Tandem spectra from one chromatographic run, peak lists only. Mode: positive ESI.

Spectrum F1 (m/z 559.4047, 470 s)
302.786 100 / 526.508 95 / 243.120 84 / 424.889 74 / 525.777 64 / 443.130 61 / 493.259 59 / 544.299 57 / 391.151 56 / 397.374 56 / 311.287 51 / 533.333 51 / 326.909 49 / 380.953 49 / 404.487 43 / 289.002 39 / 519.299 39 / 153.940 36 / 554.280 34 / 466.285 30 / 468.466 28 / 468.849 28

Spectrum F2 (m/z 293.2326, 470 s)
160.134 100 / 158.963 28 / 162.141 21 / 112.047 18 / 274.224 18 / 144.041 18 / 233.131 14 / 161.133 14 / 167.799 13 / 273.211 10 / 226.950 10 / 281.049 8

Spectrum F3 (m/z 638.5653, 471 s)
283.265 100 / 638.561 98 / 255.229 97 / 632.033 70 / 597.531 60 / 311.289 56 / 463.517 51 / 284.265 49 / 495.374 45 / 309.286 44 / 604.331 41 / 496.686 39 / 636.880 39 / 199.045 38 / 371.746 38 / 584.873 38 / 559.761 35 / 635.399 34 / 282.252 32 / 582.604 32 / 256.238 32 / 126.902 31

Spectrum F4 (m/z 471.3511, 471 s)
200.953 100 / 315.045 100 / 468.294 90 / 457.126 81 / 254.089 75 / 468.518 75 / 312.760 73 / 275.318 71 / 401.335 65 / 469.372 65 / 125.049 58 / 435.813 52 / 288.982 50 / 271.750 27 / 271.209 19

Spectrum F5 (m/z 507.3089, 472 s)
504.295 100 / 270.978 86 / 468.380 86 / 467.816 81 / 249.960 71 / 371.156 66 / 438.243 63 / 286.999 61 / 325.766 61 / 400.920 61 / 476.682 61 / 298.349 59 / 247.900 54 / 505.307 54 / 437.229 49 / 410.110 46 / 461.857 42 / 505.364 41 / 482.836 37 / 141.987 32 / 413.846 32 / 369.115 20

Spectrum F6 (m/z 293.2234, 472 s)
160.133 100 / 227.961 28 / 273.218 27 / 186.012 26 / 140.104 25 / 161.141 25 / 141.112 24 / 92.935 21 / 129.986 21 / 133.890 21 / 149.057 19 / 237.221 18 / 167.823 18 / 158.971 17 / 274.216 16 / 142.118 15 / 160.193 6

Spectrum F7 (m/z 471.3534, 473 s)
469.396 100 / 380.189 72 / 345.196 66 / 135.014 64 / 399.237 61 / 452.361 51 / 302.984 49 / 469.303 49 / 468.363 47 / 469.272 43 / 294.966 41 / 315.989 41 / 411.933 39 / 455.345 39 / 271.924 30 / 411.905 29 / 469.221 28 / 465.555 23 / 435.178 20 / 428.936 19 / 410.771 17 / 427.499 13

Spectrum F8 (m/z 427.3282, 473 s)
279.268 100 / 318.996 88 / 236.045 86 / 425.276 70 / 385.178 68 / 359.023 59 / 339.342 55 / 417.315 52 / 362.406 48 / 353.097 45 / 331.999 41 / 413.150 39

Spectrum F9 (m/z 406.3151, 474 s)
134.997 100 / 270.985 67 / 338.954 67 / 221.165 56 / 365.252 54 / 391.320 53 / 360.318 52 / 296.904 51 / 247.055 49 / 373.095 47 / 183.841 42 / 337.194 42 / 361.103 37 / 308.338 36 / 206.149 32 / 189.905 30 / 271.976 20 / 103.071 7

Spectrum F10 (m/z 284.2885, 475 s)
284.289 100 / 155.143 22 / 199.023 20 / 229.216 20 / 225.998 16 / 164.082 14 / 123.120 14 / 227.205 12 / 106.019 3

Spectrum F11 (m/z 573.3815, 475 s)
563.568 100 / 505.771 94 / 279.155 86 / 222.790 81 / 496.336 78 / 135.000 71 / 287.964 71 / 370.458 70 / 527.993 68 / 150.137 65 / 177.118 63 / 491.044 63 / 509.987 63 / 527.390 63 / 479.959 62 / 565.918 59 / 449.040 57 / 570.325 57 / 387.033 56 / 545.415 56 / 571.371 56 / 515.507 52

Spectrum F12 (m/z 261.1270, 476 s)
261.131 100 / 210.134 38 / 128.985 24 / 97.099 20 / 259.074 19 / 191.177 17 / 134.042 17

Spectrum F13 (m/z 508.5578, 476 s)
219.213 100 / 352.981 100 / 312.363 98 / 468.346 96 / 140.078 86 / 237.159 86 / 380.216 84 / 419.941 84 / 298.353 82 / 191.047 78 / 444.988 78 / 464.860 76 / 465.817 74 / 266.192 70 / 200.100 68 / 278.135 66 / 135.118 62 / 374.653 60 / 470.238 56 / 506.187 32 / 503.786 24

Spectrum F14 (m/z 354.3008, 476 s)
313.293 100 / 331.300 76 / 99.066 47 / 219.187 38 / 147.081 36 / 129.075 35 / 285.259 34 / 111.061 31 / 270.966 30 / 295.284 29 / 113.079 26 / 296.282 26 / 233.070 25 / 314.282 25 / 308.010 24 / 332.302 23 / 271.894 21 / 185.044 17 / 304.315 15 / 316.013 9

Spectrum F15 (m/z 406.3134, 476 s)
114.953 100 / 196.131 91 / 363.926 91 / 226.956 84 / 270.983 75 / 350.846 74 / 360.325 72 / 245.843 70 / 382.194 53 / 381.373 47 / 404.159 32

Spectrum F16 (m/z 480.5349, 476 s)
122.032 100 / 373.075 97 / 395.235 71 / 432.885 71 / 182.180 69 / 477.251 66 / 477.168 61 / 443.277 54 / 192.168 12

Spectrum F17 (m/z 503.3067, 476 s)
501.347 100 / 144.993 52 / 483.917 45 / 458.932 37 / 415.982 31 / 437.227 31 / 461.912 31 / 501.234 31 / 216.927 29 / 437.177 29 / 365.945 26 / 501.265 25 / 424.184 24 / 500.259 22 / 501.092 21 / 359.981 13

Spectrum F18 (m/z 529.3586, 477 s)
527.321 100 / 279.025 59 / 319.013 58 / 527.411 58 / 488.313 55 / 365.161 46 / 527.179 46 / 439.977 45 / 447.797 43 / 118.016 28 / 526.974 28 / 312.834 7

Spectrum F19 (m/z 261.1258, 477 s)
259.071 100 / 247.121 56 / 195.062 49 / 233.183 48 / 195.944 8

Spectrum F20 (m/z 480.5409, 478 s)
464.040 100 / 416.266 78 / 239.152 77 / 478.822 66 / 242.280 62 / 237.923 60 / 410.864 58 / 394.998 57 / 463.830 57 / 443.281 51 / 358.167 45 / 477.394 45 / 329.921 42 / 246.858 35 / 411.198 32 / 162.054 31 / 331.970 31 / 184.881 25 / 300.053 18 / 478.147 12 / 151.864 11 / 279.261 11

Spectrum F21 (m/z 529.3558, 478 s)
332.032 100 / 363.152 91 / 474.932 89 / 457.377 83 / 527.303 83 / 431.797 79 / 434.182 77 / 354.006 76 / 525.823 76 / 460.143 70 / 228.900 59 / 343.770 59 / 523.700 53 / 527.404 53 / 485.876 42 / 526.503 40 / 382.295 25 / 527.349 23

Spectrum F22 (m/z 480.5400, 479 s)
447.186 100 / 301.717 98 / 435.215 94 / 410.182 87 / 323.225 74 / 162.044 72 / 341.247 70 / 460.335 69 / 478.182 69 / 436.881 67 / 465.199 65 / 477.225 65 / 303.829 59 / 156.990 57 / 236.926 57 / 268.805 57 / 184.895 52 / 478.125 52 / 478.712 52 / 408.181 50 / 342.307 46 / 432.885 43

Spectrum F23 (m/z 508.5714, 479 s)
389.225 100 / 387.280 87 / 506.295 72 / 364.279 70 / 450.783 70 / 399.142 65 / 315.013 64 / 482.298 64 / 270.315 59 / 395.944 58 / 505.122 55 / 460.852 54 / 506.581 54 / 297.909 52 / 226.956 51 / 298.342 49 / 359.030 49 / 438.238 49 / 459.217 49 / 144.981 48 / 303.895 48 / 399.110 48

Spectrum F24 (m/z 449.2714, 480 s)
381.299 100 / 446.282 23 / 226.956 20 / 382.302 20 / 117.032 19 / 362.792 18 / 379.964 17 / 347.051 16 / 447.275 16 / 244.933 15 / 383.306 14 / 313.074 14 / 333.088 13 / 309.146 13 / 176.026 12 / 271.016 11 / 158.966 11 / 384.981 6 / 441.235 5 / 381.463 5 / 447.132 5

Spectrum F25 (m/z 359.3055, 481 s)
341.306 100 / 267.265 68 / 268.269 45 / 285.279 27 / 342.305 22 / 111.114 19 / 127.154 16 / 249.266 13 / 357.181 13 / 97.103 12 / 241.080 11 / 219.160 11 / 151.156 11 / 167.184 11 / 207.260 10 / 286.278 10 / 357.257 9 / 268.238 8 / 301.202 8 / 340.931 8 / 123.114 8 / 179.176 8

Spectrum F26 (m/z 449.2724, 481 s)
381.298 100 / 403.275 32 / 343.870 20 / 406.006 20 / 447.393 20 / 447.178 18 / 382.318 17 / 267.815 17 / 447.140 17 / 133.984 16 / 241.841 16 / 447.355 16 / 375.223 15 / 382.217 15 / 192.911 14 / 447.304 13 / 135.178 12 / 447.064 9 / 376.002 6

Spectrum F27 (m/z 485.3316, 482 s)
443.265 100 / 129.988 73 / 444.273 65 / 332.937 54 / 371.451 45 / 397.260 42 / 307.964 41 / 482.544 37 / 115.024 35 / 438.389 31 / 324.238 27 / 367.218 22 / 269.851 21 / 347.845 13 / 442.272 13

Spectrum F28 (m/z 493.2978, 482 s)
218.922 100 / 474.208 93 / 428.944 84 / 135.004 82 / 455.146 82 / 287.964 80 / 341.016 79 / 359.845 77 / 491.308 75 / 359.023 73 / 491.128 68 / 493.300 68 / 298.344 62 / 469.811 57 / 491.181 55 / 413.883 54 / 449.382 50 / 439.493 46 / 459.435 45 / 270.973 43 / 454.378 43 / 283.199 27

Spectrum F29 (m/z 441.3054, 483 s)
438.405 100 / 379.658 94 / 285.810 77 / 383.132 74 / 439.234 66 / 381.299 57 / 422.387 57 / 286.349 51 / 312.985 47 / 278.231 43 / 286.935 32 / 285.161 26 / 329.816 17

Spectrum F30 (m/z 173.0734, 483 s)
133.076 100 / 130.968 96 / 159.099 48

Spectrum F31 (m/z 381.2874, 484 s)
361.932 100 / 363.220 98 / 378.349 92 / 287.235 85 / 315.232 83 / 243.946 81 / 324.220 81 / 266.273 77 / 379.208 75 / 97.999 69 / 314.999 65 / 339.133 65 / 351.185 65 / 343.408 63 / 378.731 63 / 226.084 60 / 345.310 40 / 379.266 35 / 379.382 31

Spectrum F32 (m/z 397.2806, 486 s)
362.197 100 / 375.763 88 / 223.054 77 / 255.057 70 / 315.013 68 / 201.092 67 / 354.291 65 / 395.382 65 / 327.965 63 / 381.715 61 / 395.207 61 / 257.753 60 / 331.966 60 / 395.279 60 / 280.266 58 / 339.221 54 / 305.118 51 / 273.051 19

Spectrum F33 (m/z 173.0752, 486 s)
173.078 100 / 137.868 17 / 115.036 14

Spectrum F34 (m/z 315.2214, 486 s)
102.095 100 / 303.074 100 / 313.209 100 / 313.161 88 / 269.187 79 / 242.897 76 / 244.242 52

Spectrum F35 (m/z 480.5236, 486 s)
478.164 100 / 270.315 83 / 345.932 83 / 461.810 83 / 437.077 77 / 419.867 75 / 477.138 75 / 345.891 68 / 353.254 68 / 432.881 66 / 443.263 66 / 157.107 62 / 431.991 57 / 296.900 38 / 392.849 34 / 108.851 25

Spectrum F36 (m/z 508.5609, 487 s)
256.308 100 / 315.003 91 / 404.796 69 / 142.959 54 / 401.982 54 / 470.424 53 / 416.921 52 / 298.344 49 / 506.290 49 / 422.224 47 / 446.783 46 / 463.248 46 / 247.305 44 / 271.314 42 / 226.950 41 / 419.305 41 / 505.538 41 / 203.881 40 / 439.272 40 / 269.998 39 / 506.201 38 / 449.782 36

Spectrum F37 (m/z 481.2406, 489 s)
456.476 100 / 271.307 78 / 116.061 74 / 365.934 62 / 345.906 60 / 302.897 57 / 366.943 57 / 160.833 54 / 285.269 53 / 399.150 51 / 229.072 50 / 313.003 46 / 479.238 46 / 256.302 43 / 435.527 43 / 478.295 37 / 286.956 29 / 475.948 29 / 479.449 25 / 231.058 22 / 298.979 21 / 283.789 16

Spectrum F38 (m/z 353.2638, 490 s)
331.301 100 / 332.297 77 / 351.212 77 / 314.275 76 / 226.953 71 / 268.969 60 / 270.973 57 / 165.931 55 / 160.132 51 / 288.177 49 / 261.936 47 / 264.273 46 / 92.119 44 / 197.172 43 / 95.035 42 / 236.835 42 / 185.006 40 / 218.172 40 / 111.061 38 / 295.175 37 / 315.296 37 / 129.073 36

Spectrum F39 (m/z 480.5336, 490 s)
175.137 100 / 256.305 89 / 206.985 78 / 478.340 76 / 184.984 74 / 270.310 74 / 187.892 69 / 478.130 67 / 463.797 57 / 275.070 54 / 419.436 54 / 477.317 50 / 477.256 41

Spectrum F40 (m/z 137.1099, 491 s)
121.089 100 / 130.106 29 / 135.003 27 / 107.075 25 / 118.837 21 / 108.072 20 / 121.038 17

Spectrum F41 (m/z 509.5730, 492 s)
507.324 100 / 382.315 54 / 465.160 50 / 506.810 48 / 171.027 46 / 270.243 44 / 247.011 42 / 256.308 42 / 507.290 40 / 507.810 37 / 368.168 36 / 132.986 32 / 254.286 32 / 257.303 32 / 506.362 32 / 206.922 26 / 441.252 26 / 507.182 26 / 507.576 26 / 381.129 19 / 277.777 14 / 381.467 11

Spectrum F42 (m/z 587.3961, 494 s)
403.895 100 / 572.680 91 / 166.089 88 / 221.787 78 / 584.281 78 / 585.489 71 / 359.038 66 / 585.359 64 / 324.220 62 / 518.321 62 / 184.884 60 / 482.976 60 / 307.151 59 / 502.839 55 / 584.868 55 / 315.002 48 / 372.864 43 / 254.152 34 / 452.762 33 / 479.527 31 / 232.931 24

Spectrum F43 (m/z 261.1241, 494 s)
140.818 100 / 259.077 93 / 243.083 87 / 208.134 40

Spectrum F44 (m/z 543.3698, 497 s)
270.978 100 / 406.953 44 / 297.954 40 / 440.186 34 / 226.956 33 / 344.860 33 / 507.493 33 / 541.833 33 / 473.295 31 / 510.337 31 / 336.106 28 / 432.869 27 / 366.135 26 / 325.882 25 / 503.505 24 / 271.983 24 / 336.927 24 / 519.731 23 / 540.245 22 / 364.937 21 / 540.398 21 / 362.997 19

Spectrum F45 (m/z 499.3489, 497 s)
226.951 100 / 228.951 53 / 239.149 50 / 496.332 50 / 441.277 48 / 158.964 44 / 362.932 42 / 294.949 40 / 496.549 40 / 454.369 39 / 456.846 37 / 357.163 33 / 207.068 28 / 296.928 27 / 453.330 27 / 176.023 26 / 293.993 24 / 497.557 24 / 469.208 23 / 444.044 21 / 480.509 21 / 227.028 14

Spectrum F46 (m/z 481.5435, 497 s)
383.857 100 / 234.995 94 / 374.176 84 / 147.124 78 / 296.901 74 / 369.238 74 / 135.004 71 / 402.932 69 / 479.249 69 / 209.083 67 / 479.501 67 / 236.902 65 / 416.677 65 / 421.251 65 / 256.292 59 / 461.241 59 / 396.142 57 / 438.801 51 / 478.160 51 / 275.919 35 / 303.989 25

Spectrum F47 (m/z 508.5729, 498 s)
213.250 100 / 78.948 98 / 271.793 72 / 438.218 67 / 135.007 64 / 75.892 62 / 303.112 61 / 381.296 61 / 488.212 61 / 457.369 55 / 505.312 55 / 356.110 52 / 382.303 52 / 475.856 50 / 184.895 45 / 196.122 45 / 356.050 45 / 446.799 45 / 317.164 44 / 465.049 44 / 440.265 42 / 395.156 41

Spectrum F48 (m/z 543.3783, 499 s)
543.386 100 / 406.956 32 / 135.002 29 / 539.857 21 / 540.328 21 / 134.879 20 / 474.952 19 / 541.398 17 / 295.825 17 / 356.013 17 / 425.912 16 / 269.962 15 / 338.975 15 / 457.726 14 / 410.864 14 / 476.968 13 / 360.865 12 / 386.450 12 / 404.907 12 / 252.876 12 / 540.287 12 / 524.296 10

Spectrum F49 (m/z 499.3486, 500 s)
171.913 100 / 496.349 100 / 132.988 98 / 379.122 80 / 497.219 76 / 114.116 75 / 129.958 75 / 245.101 73 / 166.986 71 / 294.942 66 / 320.860 63 / 480.224 63 / 340.193 59 / 408.077 56 / 226.948 49 / 496.247 49 / 497.369 47 / 497.334 42 / 206.918 41 / 458.932 41 / 389.272 36 / 432.313 8

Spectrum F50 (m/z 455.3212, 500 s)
413.206 100 / 132.984 84 / 453.317 82 / 322.245 71 / 266.292 65 / 439.418 57 / 399.245 53 / 453.707 37 / 212.767 35 / 401.180 33 / 375.300 22

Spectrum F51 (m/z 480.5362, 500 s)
256.302 100 / 257.316 45 / 478.245 40 / 184.895 36 / 387.260 32 / 242.286 32 / 376.222 29 / 461.442 28 / 325.120 27 / 432.876 27 / 364.887 26 / 356.147 24 / 224.033 23 / 286.972 22 / 478.534 22 / 433.866 20 / 309.359 19 / 389.943 19 / 477.190 17 / 231.757 13 / 361.349 13 / 406.779 13

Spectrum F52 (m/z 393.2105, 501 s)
350.775 100 / 336.193 96 / 352.671 88 / 276.779 86 / 362.186 84 / 347.150 80 / 325.993 76 / 373.198 74 / 327.932 72 / 355.224 70 / 135.006 68 / 391.269 64 / 303.233 62 / 391.111 62 / 347.317 60 / 391.167 60 / 390.175 58 / 353.277 52 / 391.419 42 / 176.789 32 / 387.389 32 / 389.861 32

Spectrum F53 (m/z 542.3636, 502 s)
458.961 100 / 158.963 60 / 472.909 59 / 496.837 55 / 539.306 55 / 135.006 53 / 539.403 53 / 340.244 49 / 404.943 49 / 476.147 49 / 430.912 46 / 470.307 46 / 489.417 46 / 507.814 46 / 159.016 40 / 270.973 39 / 475.192 38 / 184.887 36 / 303.066 36 / 540.314 36 / 519.272 35 / 474.939 32

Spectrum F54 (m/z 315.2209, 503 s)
135.004 100 / 176.092 81 / 273.047 81 / 247.111 71 / 293.073 71 / 313.218 69 / 312.866 44 / 281.240 23 / 312.897 13

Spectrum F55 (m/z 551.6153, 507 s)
542.996 100 / 270.975 96 / 528.002 78 / 540.495 68 / 350.928 67 / 362.928 67 / 381.164 67 / 482.915 65 / 549.299 62 / 135.000 59 / 366.889 59 / 231.085 58 / 265.968 58 / 425.218 58 / 193.179 57 / 503.245 54 / 549.590 54 / 469.259 52 / 548.813 52 / 481.281 51 / 236.933 49 / 456.905 46

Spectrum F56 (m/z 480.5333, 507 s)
269.177 100 / 272.308 100 / 478.922 96 / 243.049 92 / 478.225 87 / 257.312 85 / 441.247 77 / 462.280 77 / 441.055 73 / 364.883 71 / 406.707 71 / 409.916 71 / 282.025 62 / 397.251 62 / 432.881 60 / 381.335 56 / 476.790 56 / 255.115 50 / 341.751 50 / 410.932 46 / 477.229 46 / 477.536 44

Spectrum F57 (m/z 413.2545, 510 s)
411.347 100 / 411.304 28 / 231.082 22 / 291.256 21 / 343.135 18 / 283.246 18 / 411.073 18 / 100.938 17 / 411.105 17 / 263.982 16 / 410.972 15 / 287.070 15 / 278.912 13 / 209.036 11 / 333.952 11 / 364.880 10 / 95.088 9 / 132.837 8

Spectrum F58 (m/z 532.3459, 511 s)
133.984 100 / 265.170 91 / 328.235 83 / 350.250 83 / 530.438 80 / 530.264 78 / 380.802 76 / 438.909 74 / 173.081 72 / 226.947 72 / 363.156 72 / 174.924 70 / 352.993 69 / 326.884 65 / 460.968 61 / 389.178 59 / 529.865 59 / 315.002 57 / 529.359 57 / 411.271 56 / 446.850 56 / 450.986 56

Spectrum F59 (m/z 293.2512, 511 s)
160.133 100 / 293.247 52 / 273.214 27 / 219.181 23 / 161.132 15 / 162.141 14 / 157.152 13 / 110.013 12 / 142.125 12 / 274.223 12 / 269.220 10 / 226.959 10 / 158.967 9 / 162.171 7 / 181.971 7 / 144.077 7 / 216.842 3

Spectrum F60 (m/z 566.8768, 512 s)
552.390 100 / 430.915 84 / 280.343 80 / 552.942 80 / 527.266 77 / 532.374 66 / 533.361 65 / 530.273 59 / 226.949 56 / 261.833 56 / 485.152 55 / 521.924 55 / 534.810 52 / 564.606 52 / 565.376 52 / 553.340 51 / 432.922 50 / 313.271 49 / 381.298 49 / 502.870 49 / 563.356 49 / 563.530 49

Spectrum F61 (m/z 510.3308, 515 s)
508.581 100 / 462.781 11 / 440.930 9 / 327.194 8 / 508.233 8 / 401.419 8 / 269.955 8 / 507.325 8 / 221.139 8 / 495.929 7 / 508.265 7 / 510.336 7 / 270.322 7 / 466.874 7 / 508.137 7 / 508.366 7 / 372.906 7 / 451.202 7 / 507.370 7 / 507.890 7 / 309.986 6 / 455.842 6

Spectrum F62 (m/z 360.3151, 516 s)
226.951 100 / 137.133 54 / 90.977 48 / 267.268 46 / 358.205 46 / 268.264 44 / 250.813 39 / 342.303 38 / 158.961 34 / 229.810 29 / 338.133 28 / 165.139 27 / 289.053 24 / 154.908 22 / 341.303 12

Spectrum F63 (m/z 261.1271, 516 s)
223.203 100 / 259.086 88 / 259.164 81 / 185.236 41 / 160.805 36 / 147.973 10

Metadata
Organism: Homo sapiens
Mass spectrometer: maXis
Sample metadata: clinical group: healthy; material: skin swab; method: electrospray ionization (positive), C18 reverse phase, maXis Impact; extract: ethanol-water (1:1)
Project: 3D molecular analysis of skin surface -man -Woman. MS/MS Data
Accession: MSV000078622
